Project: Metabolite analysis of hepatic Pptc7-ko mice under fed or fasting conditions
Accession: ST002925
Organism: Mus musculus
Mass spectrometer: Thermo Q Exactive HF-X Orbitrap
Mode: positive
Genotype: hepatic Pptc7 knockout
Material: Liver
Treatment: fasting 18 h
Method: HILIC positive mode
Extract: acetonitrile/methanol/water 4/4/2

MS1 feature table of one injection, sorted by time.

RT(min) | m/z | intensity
11.46 | 304.1383 | 5.1e5
11.46 | 529.9858 | 4.2e5
11.46 | 302.3053 | 2.5e5
11.46 | 244.2634 | 2.3e5
11.47 | 722.5097 | 4.3e5
11.49 | 120.0477 | 4.5e5
11.49 | 227.1137 | 2.8e5
11.50 | 100.0874 | 2.9e6
11.50 | 306.1544 | 2.2e6
11.50 | 106.0866 | 2.1e6
11.50 | 132.0768 | 1.5e6
11.50 | 112.0508 | 1.4e6
11.50 | 346.0408 | 1.1e6
11.50 | 469.0497 | 5.3e5
11.50 | 108.0560 | 5.2e5
11.50 | 157.0743 | 5.0e5
11.50 | 219.0975 | 3.9e5
11.50 | 146.9803 | 3.7e5
11.50 | 134.0812 | 3.0e5
11.50 | 188.0916 | 2.7e5
11.51 | 111.0556 | 1.2e6
11.51 | 104.9927 | 8.2e5
11.51 | 721.5067 | 8.2e5
11.51 | 225.2073 | 6.6e5
11.51 | 366.1579 | 4.8e5
11.51 | 160.0969 | 4.2e5
11.51 | 86.0606 | 3.9e5
11.51 | 238.0742 | 3.4e5
11.51 | 120.0810 | 3.0e5
11.51 | 125.0711 | 2.4e5
11.52 | 114.0553 | 1.1e6
11.52 | 160.1333 | 5.5e5
11.52 | 348.1651 | 4.7e5
11.52 | 220.0638 | 4.4e5
11.52 | 314.1234 | 2.5e5
11.53 | 654.2250 | 4.1e5
11.54 | 69.0454 | 3.1e5
11.54 | 685.4357 | 2.5e5
11.55 | 126.0221 | 1.2e6
11.55 | 74.0971 | 1.1e6
11.55 | 105.0427 | 1.0e6
11.55 | 144.9821 | 7.7e5
11.55 | 118.1229 | 6.0e5
11.55 | 140.0681 | 4.6e5
11.55 | 222.0049 | 2.7e5
11.56 | 104.9927 | 1.1e6
11.56 | 292.1139 | 7.5e5
11.56 | 275.8447 | 4.8e5
11.56 | 349.7533 | 4.4e5
11.57 | 83.0610 | 3.0e6
11.57 | 252.1440 | 7.0e5
11.57 | 101.0714 | 6.9e5
11.57 | 116.1073 | 5.2e5
11.57 | 237.0159 | 4.8e5
11.57 | 640.0454 | 4.7e5
11.57 | 90.0919 | 4.1e5
11.57 | 276.4422 | 3.6e5
11.57 | 245.1496 | 3.2e5
11.57 | 350.6068 | 3.1e5
11.57 | 273.0368 | 2.7e5
11.57 | 473.2642 | 2.6e5
11.57 | 428.1582 | 2.5e5
11.57 | 313.0288 | 2.3e5
11.58 | 172.0716 | 1.5e6
11.58 | 292.1388 | 9.7e5
11.58 | 112.0507 | 8.7e5
11.58 | 219.0052 | 5.2e5
11.58 | 130.0864 | 4.0e5
11.58 | 204.0867 | 2.6e5
11.58 | 354.1209 | 2.4e5
11.59 | 220.1180 | 5.6e5
11.59 | 388.1729 | 3.2e5
11.59 | 166.0723 | 2.4e5
11.60 | 132.0769 | 2.8e6
11.60 | 147.0764 | 2.5e6
11.60 | 120.0658 | 2.3e6
11.60 | 112.0509 | 1.6e6
11.60 | 424.1019 | 1.4e6
11.60 | 101.0601 | 1.3e6
11.60 | 100.0762 | 1.3e6
11.60 | 308.0908 | 1.2e6
11.60 | 130.0500 | 1.0e6
11.60 | 346.0408 | 8.5e5
11.60 | 176.1281 | 8.2e5
11.60 | 234.0250 | 6.1e5
11.60 | 157.0972 | 5.9e5
11.60 | 229.1183 | 4.7e5
11.60 | 358.1620 | 4.5e5
11.60 | 176.1030 | 4.3e5
11.60 | 394.2069 | 4.2e5
11.60 | 84.0450 | 4.1e5
11.60 | 174.0873 | 3.1e5
11.60 | 384.0259 | 3.0e5
11.60 | 247.1286 | 2.8e5
11.60 | 336.1400 | 2.7e5
11.60 | 460.2691 | 2.7e5
11.60 | 70.0658 | 2.6e5
11.60 | 408.0290 | 2.5e5
11.60 | 342.1311 | 2.5e5
11.60 | 216.0145 | 2.5e5
11.61 | 214.1073 | 1.3e6
11.61 | 340.1602 | 1.1e6
11.61 | 247.0938 | 1.1e6
11.61 | 687.1173 | 1.0e6
11.61 | 575.1013 | 1.0e6
11.61 | 442.0425 | 1.0e6
11.61 | 374.1573 | 6.2e5
11.61 | 749.1052 | 6.0e5
11.61 | 259.1287 | 5.7e5
11.61 | 332.1469 | 3.8e5
11.61 | 298.1411 | 2.7e5
11.62 | 640.1970 | 4.7e5
11.63 | 306.5014 | 2.8e5
11.63 | 145.0990 | 2.6e5
11.64 | 336.1650 | 1.3e6
11.64 | 299.1212 | 8.8e5
11.64 | 915.1948 | 7.4e5
11.64 | 621.1680 | 5.2e5
11.64 | 506.0061 | 3.5e5
11.64 | 305.8040 | 2.7e5
11.64 | 643.1498 | 2.4e5
11.65 | 338.0301 | 6.1e5
11.65 | 140.0107 | 2.4e5
11.66 | 231.0977 | 1.7e6
11.67 | 515.2132 | 1.1e6
11.67 | 184.0733 | 1.1e6
11.67 | 305.1453 | 7.7e5
11.67 | 105.1107 | 7.2e5
11.67 | 124.9997 | 6.4e5
11.67 | 400.0509 | 4.9e5
11.67 | 218.9843 | 3.3e5
11.69 | 304.1754 | 2.9e6
11.69 | 369.2131 | 1.3e6
11.69 | 380.1549 | 1.3e6
11.69 | 414.0646 | 8.2e5
11.69 | 257.8392 | 7.7e5
11.69 | 257.0982 | 6.8e5
11.69 | 296.0662 | 5.7e5
11.69 | 318.0764 | 5.4e5
11.69 | 266.1057 | 3.3e5
11.69 | 537.1950 | 3.0e5
11.69 | 665.4599 | 2.9e5
11.70 | 374.1444 | 1.0e6
11.70 | 258.3783 | 7.6e5
11.72 | 354.1392 | 2.0e6
11.72 | 263.1239 | 4.1e5
11.72 | 129.1024 | 3.3e5
11.72 | 460.2690 | 2.9e5
11.72 | 370.2168 | 2.5e5
11.73 | 344.1467 | 2.5e6
11.73 | 142.0863 | 1.6e6
11.73 | 142.9481 | 1.3e6
11.73 | 111.0556 | 8.4e5
11.73 | 205.0820 | 8.1e5
11.73 | 183.9746 | 5.0e5
11.73 | 708.5115 | 4.9e5
11.73 | 180.0879 | 3.3e5
11.74 | 144.9822 | 8.6e5
11.74 | 146.9803 | 3.9e5
11.74 | 831.2906 | 3.2e5
11.75 | 191.0662 | 1.6e6
11.75 | 166.0723 | 3.3e5
11.75 | 290.1201 | 2.8e5
11.75 | 159.1128 | 2.8e5
11.75 | 96.0449 | 2.4e5
11.76 | 357.2130 | 2.1e6
11.76 | 229.1547 | 2.1e6
11.76 | 288.2532 | 7.1e5
11.76 | 261.4173 | 6.8e5
11.76 | 260.8685 | 6.2e5
11.76 | 262.9066 | 3.8e5
11.76 | 450.0182 | 3.0e5
11.76 | 125.0711 | 2.6e5
11.77 | 339.1216 | 6.3e5
11.77 | 444.0314 | 5.7e5
11.77 | 146.0188 | 4.8e5
11.77 | 230.2478 | 4.2e5
11.79 | 464.0814 | 2.7e6
11.79 | 249.1445 | 9.5e5
11.79 | 556.1379 | 8.1e5
11.79 | 486.0632 | 4.0e5
11.79 | 654.1856 | 3.1e5
11.79 | 314.1365 | 2.5e5
11.80 | 360.1415 | 9.1e5
11.80 | 130.0500 | 9.0e5
11.80 | 108.0560 | 6.2e5
11.80 | 171.1128 | 5.6e5
11.80 | 148.0968 | 4.1e5
11.80 | 176.1030 | 2.4e5
11.82 | 511.0967 | 2.0e6
11.82 | 157.0608 | 9.6e5
11.82 | 124.0871 | 8.8e5
11.82 | 101.0714 | 5.6e5
11.82 | 286.1397 | 2.7e5
11.83 | 138.0581 | 1.8e6
11.83 | 229.1182 | 6.6e5
11.83 | 212.0951 | 6.4e5
11.83 | 527.0707 | 5.8e5
11.83 | 213.1233 | 4.4e5
11.83 | 673.0693 | 3.4e5
11.83 | 290.1705 | 3.4e5
11.83 | 691.0628 | 2.9e5
11.83 | 685.4352 | 2.3e5
11.84 | 307.0831 | 2.1e6
11.84 | 360.1287 | 6.1e5
11.84 | 111.0556 | 6.1e5
11.84 | 120.0478 | 5.6e5
11.84 | 484.1168 | 4.3e5
11.84 | 568.1380 | 3.5e5
11.84 | 234.0872 | 3.4e5
11.84 | 199.9991 | 2.9e5
11.85 | 110.0716 | 3.0e6
11.85 | 134.0813 | 1.1e6
11.85 | 241.1546 | 8.5e5
11.85 | 242.1151 | 6.9e5
11.85 | 766.0646 | 6.1e5
11.85 | 250.0509 | 4.7e5
11.85 | 247.1288 | 3.7e5
11.85 | 157.0743 | 3.4e5
11.85 | 120.0810 | 2.5e5
11.86 | 100.0874 | 2.2e6
11.86 | 130.0864 | 1.4e6
11.86 | 296.0659 | 8.4e5
11.86 | 231.1703 | 6.2e5
11.87 | 225.2073 | 5.9e5
11.87 | 673.0986 | 5.2e5
11.87 | 782.0386 | 4.5e5
11.88 | 156.0421 | 9.1e5
11.88 | 689.0709 | 6.3e5
11.88 | 727.0268 | 3.1e5
11.90 | 158.9220 | 7.8e5
11.91 | 96.9281 | 4.1e5
11.92 | 311.1017 | 2.5e6
11.93 | 349.0577 | 9.4e5
11.93 | 387.0134 | 3.5e5
11.94 | 291.1296 | 6.1e5
11.95 | 329.0855 | 2.5e5
11.96 | 96.9282 | 1.0e6
11.96 | 176.8939 | 7.4e5
11.97 | 152.0220 | 7.1e5
11.98 | 138.9195 | 3.1e5
11.99 | 296.0659 | 2.8e6
11.99 | 348.7847 | 2.6e5
12.00 | 200.0683 | 1.9e6
12.00 | 250.0509 | 1.5e6
12.00 | 310.8287 | 9.2e5
12.00 | 408.8057 | 6.4e5
12.00 | 348.0276 | 5.4e5
12.00 | 231.9883 | 4.2e5
12.00 | 294.9294 | 2.9e5
12.00 | 114.8929 | 2.7e5
12.00 | 582.7168 | 2.6e5
12.00 | 166.9507 | 2.5e5
12.02 | 336.8895 | 1.6e6
12.02 | 112.8960 | 8.4e5
12.02 | 214.8498 | 8.0e5
12.02 | 394.0427 | 5.8e5
12.02 | 799.3863 | 4.7e5
12.02 | 544.7610 | 3.7e5
12.02 | 506.7829 | 3.3e5
12.02 | 348.8069 | 3.0e5
12.02 | 410.8039 | 2.5e5
12.02 | 235.1497 | 2.5e5
12.03 | 96.9282 | 1.3e6
12.03 | 140.9363 | 1.1e6
12.03 | 292.8817 | 7.4e5
12.03 | 532.8448 | 6.9e5
12.03 | 122.9246 | 4.8e5
12.03 | 433.8455 | 4.2e5
12.03 | 220.9013 | 4.1e5
12.03 | 239.8897 | 3.2e5
12.03 | 386.8166 | 2.9e5
12.03 | 201.9336 | 2.8e5
12.03 | 446.7620 | 2.5e5
12.03 | 234.6816 | 2.5e5
12.03 | 486.7924 | 2.3e5
12.04 | 372.8291 | 1.9e6
12.04 | 237.8915 | 1.4e6
12.04 | 238.9132 | 1.3e6
12.04 | 724.8021 | 1.2e6
12.04 | 470.8062 | 8.4e5
12.04 | 335.8683 | 7.7e5
12.04 | 334.8733 | 6.4e5
12.04 | 318.8786 | 5.5e5
12.04 | 822.7786 | 5.3e5
12.04 | 434.8667 | 4.9e5
12.04 | 630.8252 | 4.5e5
12.04 | 666.7593 | 4.5e5
12.04 | 531.8230 | 3.8e5
12.04 | 136.5490 | 3.7e5
12.04 | 137.3333 | 3.6e5
12.04 | 486.8375 | 3.6e5
12.04 | 192.9065 | 3.5e5
12.04 | 392.9063 | 3.4e5
12.04 | 308.8496 | 3.2e5
12.04 | 530.8271 | 3.0e5
12.04 | 629.8015 | 3.0e5
12.04 | 764.7374 | 2.9e5
12.04 | 824.7778 | 2.9e5
12.04 | 568.7817 | 2.9e5
12.04 | 680.7477 | 2.6e5
12.04 | 778.7249 | 2.6e5
12.05 | 484.7938 | 5.8e5
12.05 | 141.9127 | 4.6e5
12.05 | 582.7710 | 3.8e5
12.05 | 158.0402 | 2.8e5
12.07 | 708.8281 | 9.6e5
12.07 | 250.8840 | 7.5e5
12.07 | 454.8318 | 5.5e5
12.07 | 291.1549 | 5.5e5
12.07 | 806.8049 | 5.0e5
12.07 | 650.7861 | 3.5e5
12.07 | 516.8704 | 3.5e5
12.07 | 329.1109 | 3.4e5
12.07 | 614.8484 | 3.2e5
12.07 | 808.8035 | 2.7e5
12.07 | 446.7829 | 2.5e5
12.07 | 367.0669 | 2.4e5
12.07 | 748.7633 | 2.3e5
12.07 | 904.7816 | 2.3e5
12.08 | 552.8090 | 3.7e5
12.08 | 320.9154 | 3.6e5
12.08 | 470.8635 | 3.0e5
12.08 | 790.8310 | 2.9e5
12.08 | 418.8928 | 2.7e5
12.08 | 417.8718 | 2.6e5
12.08 | 392.8318 | 2.5e5
12.08 | 566.7965 | 2.4e5
12.08 | 312.0609 | 2.4e5
12.09 | 214.0839 | 2.1e6
12.09 | 594.8772 | 1.9e6
12.09 | 692.8539 | 7.0e5
12.09 | 302.9046 | 2.9e5
12.10 | 274.9095 | 2.0e6
12.10 | 356.8552 | 1.1e6
12.10 | 676.8801 | 7.1e5
12.10 | 536.8350 | 3.2e5
12.10 | 774.8577 | 2.7e5
12.11 | 480.9264 | 3.1e6
12.11 | 578.9033 | 1.6e6
12.11 | 196.8778 | 1.3e6
12.11 | 453.1672 | 7.8e5
12.11 | 176.1281 | 7.0e5
12.11 | 438.8581 | 6.3e5
12.11 | 319.8946 | 5.0e5
12.11 | 294.8548 | 4.9e5
12.13 | 562.9294 | 1.3e6
12.13 | 340.8812 | 1.0e6
12.13 | 618.8379 | 2.3e5
12.14 | 78.9563 | 1.5e6
12.14 | 158.9220 | 1.5e6
12.14 | 422.8843 | 5.2e5
12.14 | 660.9064 | 5.2e5
12.14 | 221.9176 | 3.3e5
12.14 | 520.8613 | 2.6e5
12.15 | 258.9356 | 1.7e6
12.16 | 324.9073 | 1.7e6
12.16 | 161.9927 | 8.5e5
12.16 | 504.8873 | 3.6e5
12.16 | 278.8809 | 3.6e5
12.17 | 546.9555 | 2.1e6
12.17 | 204.9674 | 1.9e6
12.17 | 180.9038 | 1.4e6
12.17 | 628.9585 | 9.8e5
12.17 | 406.9103 | 8.5e5
12.17 | 384.9468 | 7.7e5
12.17 | 488.9135 | 6.6e5
12.17 | 644.9324 | 6.5e5
12.17 | 303.9207 | 3.2e5
12.17 | 726.9357 | 3.0e5
12.17 | 586.8899 | 2.8e5
12.17 | 668.8937 | 2.4e5
12.19 | 530.9816 | 3.0e6
12.19 | 242.9617 | 2.8e6
12.19 | 308.9333 | 2.5e6
12.19 | 123.9409 | 6.6e5
12.19 | 570.9165 | 5.7e5
12.19 | 710.9615 | 4.4e5
12.19 | 652.9195 | 4.1e5
12.19 | 761.0160 | 3.4e5
12.19 | 776.9905 | 2.8e5
12.19 | 792.9645 | 2.8e5
12.20 | 597.0107 | 1.8e6
12.20 | 142.9481 | 1.6e6
12.20 | 612.9844 | 1.4e6
12.20 | 390.9363 | 1.1e6
12.20 | 203.9726 | 1.1e6
12.20 | 472.9397 | 8.7e5
12.20 | 679.0136 | 7.9e5
12.20 | 685.4354 | 7.5e5
12.20 | 554.9427 | 7.2e5
12.20 | 694.9876 | 5.9e5
12.20 | 262.9068 | 5.6e5
12.20 | 287.9466 | 5.3e5
12.20 | 246.9330 | 4.9e5
12.20 | 205.9438 | 4.4e5
12.20 | 189.9698 | 4.3e5
12.20 | 636.9458 | 4.1e5
12.20 | 620.9716 | 3.9e5
12.20 | 344.9100 | 3.1e5
